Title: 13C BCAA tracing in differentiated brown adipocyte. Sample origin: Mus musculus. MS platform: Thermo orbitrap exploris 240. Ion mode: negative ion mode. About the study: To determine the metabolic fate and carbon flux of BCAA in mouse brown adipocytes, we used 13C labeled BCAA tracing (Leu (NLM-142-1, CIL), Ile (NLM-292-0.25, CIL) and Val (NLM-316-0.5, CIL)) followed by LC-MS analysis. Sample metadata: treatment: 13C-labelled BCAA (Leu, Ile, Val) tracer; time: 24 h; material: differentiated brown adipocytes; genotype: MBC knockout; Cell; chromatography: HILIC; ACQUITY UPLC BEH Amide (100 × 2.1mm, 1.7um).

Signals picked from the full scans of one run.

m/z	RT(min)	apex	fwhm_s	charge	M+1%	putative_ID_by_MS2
151.061	3.99	3.2e6	4	-	-
122.073	3.99	1.3e6	3	-	-
112.986	4.00	1.3e6	3	-	-
115.004	4.07	3.1e6	13	-	-
209.949	4.12	1.9e6	12	-	-
134.047	4.12	1.8e6	15	1	6	Adenine, C5H5N5 [M-H]-
89.024	4.21	1.4e6	3	-	-	C3H5O3-
209.949	4.27	2.1e6	11	-	-
115.004	4.31	1.8e6	3	-	-
89.024	4.31	1.5e6	5	-	-	C3H5O3-
141.017	4.36	1.4e6	31	-	-	C4H6NaO4-
89.024	4.38	1.8e7	3	-	-	C3H5O3-
115.004	4.38	2.4e6	10	-	-
90.028	4.40	5.9e6	3	-	-
89.024	4.44	7.9e8	3	1	5
202.079	4.44	5.0e8	5	1	14
187.042	4.44	7.9e7	5	1	10
186.046	4.44	1.9e7	5	1	9
179.056	4.44	5.3e6	3	1	9
92.034	4.44	2.9e6	5	-	-
201.038	4.44	2.8e6	7	1	15
203.074	4.44	1.9e6	4	-	-
87.009	4.44	1.4e6	6	-	-	C3H3O3-
89.024	4.45	5.3e8	3	1	8
221.012	4.45	3.2e6	5	1	7	C7H9O6S-
151.061	4.45	3.1e6	4	-	-
112.986	4.45	1.3e6	10	-	-
293.034	4.45	1.2e6	3	1	15
89.024	4.48	3.4e8	3	-	-
112.986	4.48	1.2e6	4	1	3
151.061	4.51	3.1e6	5	-	-
146.966	4.51	2.1e6	15	-	-
89.027	4.53	1.1e6	9	-	-
132.013	4.54	2.2e6	3	1	2
115.004	4.55	2.5e6	7	-	-
107.053	4.61	2.8e6	3	-	-
103.040	4.62	1.6e6	2	1	8	C4H7O3-
107.054	4.64	2.9e7	3	1	0
115.004	4.65	2.2e6	7	-	-
76.040	4.65	1.7e6	2	-	-
115.004	4.68	2.2e6	7	-	-
146.966	4.68	1.7e6	6	-	-
90.028	4.68	1.2e6	4	-	-
201.026	4.68	1.1e6	3	-	-
107.054	4.73	7.0e6	5	-	-
187.042	4.73	6.0e6	7	-	-
186.046	4.73	1.4e6	8	-	-
89.024	4.79	1.5e7	10	-	-	C3H5O3-
151.061	4.96	3.2e6	37	-	-
163.072	4.96	1.4e6	3	1	9
187.042	4.96	1.3e6	6	1	9
164.072	4.97	3.3e7	4	1	10	C9H10NO2-
89.024	4.97	1.0e7	12	-	-	C3H5O3-
172.122	4.97	7.7e6	4	1	6
146.966	4.97	1.9e6	16	-	-
283.079	5.00	1.7e6	5	1	13
136.108	5.02	2.1e6	2	-	-
146.966	5.04	1.7e6	5	-	-
130.087	5.05	3.8e6	3	1	6	C6H12NO2-
136.108	5.07	1.3e7	4	1	0
134.047	5.07	1.5e6	28	1	7	Adenine, C5H5N5 [M-H]-
215.033	5.09	1.5e6	7	1	7
202.079	5.15	1.2e8	4	1	14
218.103	5.15	8.6e7	4	1	10
437.214	5.15	2.7e7	3	1	19	C18H33N2O10-
112.986	5.15	1.5e6	7	-	-
303.081	5.15	1.3e6	3	1	8	C9H16N2NaO8-
459.196	5.15	1.1e6	3	1	22	C18H32N2NaO10-
254.080	5.16	9.4e6	4	1	10	C9H17NO5 [M+Cl]-
89.024	5.18	7.1e6	5	-	-	C3H5O3-
217.003	5.19	1.5e6	17	-	-
112.986	5.22	1.4e6	4	-	-
437.214	5.23	2.4e7	4	1	20	C18H33N2O10-
281.099	5.23	2.3e7	9	1	10	C9H17N2O8-
136.108	5.23	1.2e7	3	1	0
89.024	5.23	7.3e6	4	-	-	C3H5O3-
151.061	5.23	3.1e6	10	-	-
89.024	5.25	7.6e6	6	-	-	C3H5O3-
182.032	5.25	1.7e6	3	1	5	C5H4N5O3-
130.087	5.26	2.6e6	4	1	4	C6H12NO2-
89.024	5.28	7.9e6	5	-	-	C3H5O3-
146.966	5.29	1.6e6	23	-	-
89.024	5.32	1.2e7	4	-	-	C3H5O3-
272.071	5.33	1.8e6	6	1	17	C10H14N3O4S-
136.108	5.37	2.1e6	7	-	-
112.986	5.37	1.4e6	9	-	-
89.024	5.39	1.0e7	4	-	-	C3H5O3-
148.044	5.39	2.6e6	4	-	-	C5H11NO2S [M-H]-
201.026	5.40	1.8e6	31	-	-
89.024	5.41	1.3e7	3	-	-	C3H5O3-
289.102	5.41	2.9e6	5	1	16	C15H17N2O2S-
182.032	5.41	1.7e6	5	1	6	C5H4N5O3-
333.092	5.41	1.3e6	5	1	19	C16H17N2O4S-
89.024	5.43	1.3e7	3	-	-	C3H5O3-
141.017	5.46	1.9e6	8	-	-
89.024	5.48	6.5e6	4	-	-	C3H5O3-
307.112	5.51	1.1e7	3	1	16
141.017	5.51	2.0e6	8	-	-
112.986	5.51	1.5e6	15	-	-
124.007	5.61	4.8e7	4	1	2	C2H7NO3S [M-H]-
